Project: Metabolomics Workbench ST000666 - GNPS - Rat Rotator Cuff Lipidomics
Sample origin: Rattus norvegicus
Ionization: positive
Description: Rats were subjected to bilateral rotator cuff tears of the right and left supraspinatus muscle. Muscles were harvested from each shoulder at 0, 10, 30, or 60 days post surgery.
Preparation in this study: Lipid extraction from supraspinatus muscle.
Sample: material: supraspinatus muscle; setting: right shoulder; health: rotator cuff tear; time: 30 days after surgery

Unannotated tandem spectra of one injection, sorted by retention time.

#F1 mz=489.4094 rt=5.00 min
59.0625 [173]; 151.0764 [13]; 165.0899 [31]; 167.0697 [20]; 175.1076 [13]; 177.0891 [26]; 179.1053 [17]; 191.1066 [15]; 195.0328 [46]; 205.1235 [20]; 233.1565 [17]; 237.0806 [63]; 251.1666 [15]; 265.1790 [13]; 279.1941 [13]; 294.9948 [22]; 295.1397 [13]; 321.2404 [18]; 335.2569 [18]; 355.3012 [38]; 373.3087 [39]; 391.3215 [27]; 405.3350 [47]; 422.9638 [17]; 423.1858 [13]; 423.2472 [19]; 423.2846 [19]; 423.3483 [251]; 423.3986 [22]; 428.3669 [61]; 429.3712 [47]; 431.3523 [197]; 446.0366 [12]; 447.0259 [32]; 456.3597 [14]; 489.4060 [1000]

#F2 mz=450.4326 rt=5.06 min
151.0756 [23]; 164.1065 [27]; 188.1081 [21]; 193.0873 [22]; 202.1235 [29]; 289.2932 [27]; 290.2892 [47]; 307.2958 [44]; 308.3028 [68]; 400.3597 [29]; 409.3682 [24]; 413.3648 [27]; 418.3775 [56]; 427.0338 [21]; 428.3885 [1000]; 433.4106 [86]; 446.3741 [793]; 450.4308 [136]

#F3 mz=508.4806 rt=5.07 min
59.0637 [106]; 405.4109 [21]; 427.0097 [82]; 428.3618 [52]; 428.3899 [353]; 433.4020 [72]; 433.4180 [28]; 444.9755 [22]; 445.0222 [145]; 446.1978 [45]; 446.3655 [188]; 446.3902 [70]; 446.4069 [73]; 450.1920 [22]; 450.3392 [34]; 450.4335 [101]; 485.1104 [41]; 485.3601 [1000]; 485.4025 [31]; 491.2721 [23]; 508.4862 [177]

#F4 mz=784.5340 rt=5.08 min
184.0724 [1000]; 185.0763 [52]; 307.3005 [23]; 339.2925 [26]; 354.3440 [57]; 375.2625 [34]; 385.2734 [46]; 428.3883 [272]; 433.4090 [33]; 445.0274 [34]; 446.3723 [223]; 446.4285 [34]; 450.4336 [41]; 485.2005 [44]; 485.3176 [28]; 485.3598 [546]; 508.3203 [36]; 508.3534 [42]; 508.4053 [27]; 508.4471 [48]; 508.4829 [237]; 599.5011 [456]; 601.5110 [59]; 643.4750 [956]; 643.5327 [54]; 766.5270 [30]; 766.5384 [78]; 766.5710 [48]; 782.0858 [45]; 782.1245 [30]

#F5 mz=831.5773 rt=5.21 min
207.9973 [26]; 614.1849 [59]; 623.5056 [1000]; 646.4897 [33]; 808.2133 [45]; 808.5126 [671]; 831.5870 [309]

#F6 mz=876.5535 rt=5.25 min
184.0721 [27]; 207.9977 [35]; 313.2754 [62]; 441.9868 [57]; 575.5108 [28]; 577.5200 [53]; 578.4317 [32]; 595.4854 [22]; 599.5054 [917]; 618.0081 [176]; 623.5025 [35]; 645.4800 [67]; 647.5125 [20]; 772.5615 [22]; 796.5529 [688]; 812.0352 [78]; 812.5304 [32]; 830.2050 [26]; 830.5011 [1000]; 859.5371 [152]

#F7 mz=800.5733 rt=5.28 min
184.0729 [80]; 313.2761 [14]; 341.3049 [12]; 439.3438 [6]; 599.5049 [187]; 617.4554 [72]; 641.5153 [19]; 741.4495 [65]; 782.5403 [19]; 784.5154 [145]; 784.5861 [35]; 798.0092 [7]; 800.5635 [1000]

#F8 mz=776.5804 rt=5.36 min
184.0727 [155]; 571.4721 [18]; 575.5044 [486]; 593.4548 [59]; 619.4678 [21]; 717.4491 [66]; 760.5097 [123]; 760.5768 [289]; 776.5804 [1000]

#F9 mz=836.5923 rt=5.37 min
184.0729 [121]; 650.5244 [34]; 651.5328 [262]; 778.5397 [1000]

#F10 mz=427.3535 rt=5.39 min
139.1133 [24]; 149.0961 [34]; 165.0910 [77]; 175.1141 [29]; 194.0545 [23]; 195.0355 [40]; 203.1031 [21]; 205.1193 [24]; 231.1392 [46]; 232.9905 [21]; 245.1553 [22]; 345.2768 [34]; 371.2984 [26]; 388.2441 [24]; 388.2963 [148]; 388.3580 [1000]; 410.4105 [53]; 427.3559 [369]

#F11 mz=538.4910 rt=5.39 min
59.0632 [317]; 145.0995 [27]; 146.8728 [22]; 148.8849 [22]; 163.0709 [59]; 165.0912 [134]; 165.1046 [21]; 171.1179 [22]; 177.0898 [49]; 184.0715 [22]; 195.0485 [23]; 199.1104 [39]; 203.1013 [24]; 203.1374 [144]; 217.0209 [59]; 217.1181 [43]; 219.1384 [24]; 231.1373 [52]; 232.9933 [162]; 269.0028 [90]; 342.9140 [20]; 360.9286 [42]; 371.2273 [92]; 378.3470 [71]; 388.2964 [98]; 388.3565 [1000]; 388.3925 [145]; 410.4029 [141]; 427.0115 [102]; 427.2767 [38]; 427.3068 [80]; 427.3571 [998]; 427.3931 [46]; 445.0223 [234]; 538.4888 [916]

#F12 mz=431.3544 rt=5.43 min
137.0951 [61]; 149.0949 [126]; 151.0738 [102]; 163.1106 [179]; 164.1140 [75]; 165.0905 [1000]; 166.0934 [299]; 167.0694 [360]; 167.0958 [144]; 173.0950 [41]; 175.0736 [39]; 175.1117 [82]; 177.0904 [202]; 177.1251 [40]; 178.0945 [49]; 179.1036 [49]; 187.1115 [56]; 189.0899 [47]; 189.1277 [43]; 191.1061 [194]; 192.1088 [59]; 193.0842 [51]; 195.0352 [312]; 201.1269 [54]; 203.1065 [73]; 205.1219 [160]; 206.1261 [62]; 207.1006 [82]; 219.1369 [74]; 221.1167 [41]; 233.1557 [44]; 237.0827 [496]; 401.3433 [41]; 403.3492 [82]; 413.3451 [70]; 429.3742 [607]

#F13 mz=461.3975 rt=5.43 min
153.0587 [26]; 165.0904 [31]; 177.0890 [40]; 187.0364 [56]; 195.0340 [59]; 237.0800 [27]; 259.0674 [64]; 403.3569 [44]; 413.3412 [23]; 419.3592 [50]; 429.3773 [77]; 430.0228 [25]; 431.3768 [1000]; 435.3822 [86]; 453.0901 [33]; 453.3341 [144]; 453.3919 [220]; 461.3975 [141]

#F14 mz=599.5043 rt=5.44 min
313.2734 [22]; 431.3548 [25]; 453.3920 [21]; 469.3662 [1000]; 489.4034 [320]; 599.5051 [175]

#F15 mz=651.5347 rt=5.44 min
313.2728 [63]; 431.3780 [47]; 453.3304 [23]; 467.8966 [36]; 469.3647 [1000]; 489.4090 [360]; 599.5060 [362]; 651.5382 [461]

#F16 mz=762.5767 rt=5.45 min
184.0718 [303]; 311.2580 [27]; 469.3617 [73]; 489.4109 [29]; 576.5083 [43]; 595.4743 [247]; 599.5103 [30]; 651.5480 [46]; 701.5605 [1000]; 704.5234 [364]; 736.4926 [179]; 736.5489 [40]; 736.5760 [33]; 762.5857 [229]

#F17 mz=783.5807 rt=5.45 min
184.0725 [230]; 185.0754 [55]; 186.0769 [16]; 401.2688 [19]; 575.5038 [697]; 595.4739 [54]; 623.5013 [36]; 642.5209 [29]; 701.5587 [209]; 704.5248 [155]; 706.5298 [32]; 736.4941 [45]; 736.5389 [14]; 736.5723 [18]; 747.5222 [46]; 762.4938 [17]; 762.5266 [15]; 762.5918 [126]; 764.5350 [282]; 764.7172 [14]; 783.5696 [1000]

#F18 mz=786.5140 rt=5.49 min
184.0727 [132]; 601.5199 [540]; 645.4886 [578]; 728.5253 [18]; 754.5410 [555]; 786.5176 [1000]

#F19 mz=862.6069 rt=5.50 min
184.0725 [143]; 643.4709 [95]; 767.4647 [83]; 804.5555 [1000]; 808.5858 [20]; 826.5398 [527]; 862.6080 [228]

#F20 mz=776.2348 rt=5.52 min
184.0725 [216]; 371.1022 [31]; 593.4548 [29]; 601.5200 [47]; 625.5182 [31]; 711.5508 [23]; 742.5421 [221]; 766.5409 [1000]; 776.2383 [58]

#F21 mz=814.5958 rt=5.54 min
184.0727 [153]; 544.3421 [113]; 597.4865 [27]; 619.4712 [138]; 625.5190 [75]; 629.5472 [23]; 743.4601 [111]; 755.5487 [56]; 756.5468 [363]; 780.5568 [146]; 802.5398 [1000]; 814.5966 [424]

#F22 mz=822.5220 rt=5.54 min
184.0726 [113]; 544.3426 [141]; 619.4757 [38]; 623.4925 [49]; 625.5197 [110]; 629.5343 [22]; 631.4726 [28]; 637.5207 [1000]; 743.4666 [53]; 755.5474 [86]; 756.5468 [488]; 780.5582 [70]; 782.5743 [55]; 802.5403 [360]; 814.5774 [888]; 814.7003 [28]

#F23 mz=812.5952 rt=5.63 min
184.0731 [309]; 618.1833 [72]; 627.5358 [411]; 671.5052 [64]; 754.5408 [1000]; 804.5562 [397]

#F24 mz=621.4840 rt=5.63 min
146.8734 [424]; 148.8952 [95]; 232.9859 [119]; 337.2791 [1000]; 427.0191 [643]; 445.0174 [738]

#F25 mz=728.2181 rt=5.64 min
184.0729 [273]; 621.4749 [24]; 692.5240 [1000]

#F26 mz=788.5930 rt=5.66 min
184.0730 [295]; 577.5195 [32]; 603.5236 [25]; 621.4901 [178]; 647.5052 [169]; 730.5402 [1000]; 762.5117 [90]; 768.5563 [625]; 788.5909 [336]

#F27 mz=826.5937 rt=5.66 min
184.0732 [329]; 520.3414 [21]; 621.4871 [84]; 627.5361 [83]; 633.5215 [23]; 639.5363 [22]; 640.5471 [27]; 641.5475 [137]; 643.4720 [186]; 647.5044 [207]; 730.5397 [1000]; 758.5668 [262]; 762.4875 [20]; 762.5187 [36]; 766.5432 [32]; 767.4629 [206]; 767.5117 [20]; 768.5564 [428]; 781.5535 [34]; 788.4979 [34]; 788.5320 [158]; 788.5966 [204]; 808.5900 [82]; 816.5557 [494]; 816.6460 [37]; 816.7027 [33]

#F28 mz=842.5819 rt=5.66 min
184.0727 [117]; 641.5417 [64]; 643.4730 [117]; 647.5069 [44]; 730.5402 [151]; 758.5657 [36]; 767.4645 [143]; 768.5548 [122]; 780.5538 [20]; 782.5655 [41]; 784.5764 [77]; 788.5203 [22]; 788.5961 [42]; 808.5895 [50]; 816.5568 [86]; 826.5401 [1000]; 842.5693 [305]

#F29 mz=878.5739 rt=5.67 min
184.0726 [254]; 339.2885 [30]; 476.3104 [36]; 516.3094 [29]; 526.3274 [33]; 544.3223 [21]; 597.4901 [25]; 601.5184 [43]; 605.5400 [21]; 621.4844 [40]; 624.2958 [60]; 641.5350 [54]; 643.4706 [96]; 647.4995 [40]; 695.4977 [41]; 730.5413 [179]; 758.5739 [33]; 767.4643 [111]; 768.5541 [130]; 781.5794 [22]; 782.5653 [93]; 783.4279 [36]; 783.5649 [44]; 784.5704 [207]; 788.5419 [51]; 808.5816 [45]; 816.5576 [101]; 818.5002 [87]; 826.5403 [1000]; 842.4638 [25]; 842.5127 [40]; 842.5799 [459]; 842.6670 [21]

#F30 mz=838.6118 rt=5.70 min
184.0728 [155]; 780.5544 [1000]; 838.6078 [167]

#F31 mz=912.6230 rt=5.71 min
184.0728 [194]; 577.5184 [30]; 651.5345 [34]; 652.5380 [228]; 718.5401 [25]; 854.5714 [1000]

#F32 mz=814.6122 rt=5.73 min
184.0732 [137]; 619.4705 [34]; 743.4641 [29]; 756.5553 [1000]; 802.5406 [153]; 814.6092 [191]

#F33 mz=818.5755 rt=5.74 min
184.0731 [289]; 756.5561 [1000]; 814.6088 [78]; 818.5688 [283]

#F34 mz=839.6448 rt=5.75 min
184.0731 [364]; 652.5397 [34]; 653.5440 [33]; 654.5481 [129]; 780.5562 [94]; 781.5596 [1000]; 830.5729 [365]

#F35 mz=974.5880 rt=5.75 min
184.0728 [180]; 652.5351 [23]; 653.5431 [26]; 654.5490 [92]; 780.5558 [1000]; 781.5596 [640]; 830.5704 [45]; 839.5845 [153]; 974.5848 [248]

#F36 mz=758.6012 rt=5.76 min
184.0733 [1000]; 185.0760 [341]; 186.0776 [143]; 651.5408 [153]; 717.5957 [77]; 756.1661 [76]

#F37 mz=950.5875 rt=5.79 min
184.0727 [115]; 651.5341 [181]; 756.5556 [1000]; 852.5504 [22]; 911.5667 [35]; 928.5430 [73]; 950.5845 [277]

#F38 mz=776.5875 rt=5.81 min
184.0734 [1000]; 264.2692 [22]; 635.5055 [46]; 703.5792 [54]; 718.5422 [188]

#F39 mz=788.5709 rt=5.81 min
184.0730 [76]; 603.5357 [332]; 647.5057 [1000]; 718.5407 [46]; 730.5375 [43]; 776.5547 [31]

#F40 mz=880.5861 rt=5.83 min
184.0723 [108]; 603.5355 [1000]; 769.5577 [83]; 792.5563 [471]; 809.5921 [32]; 827.6038 [125]; 863.5690 [126]; 880.5888 [543]
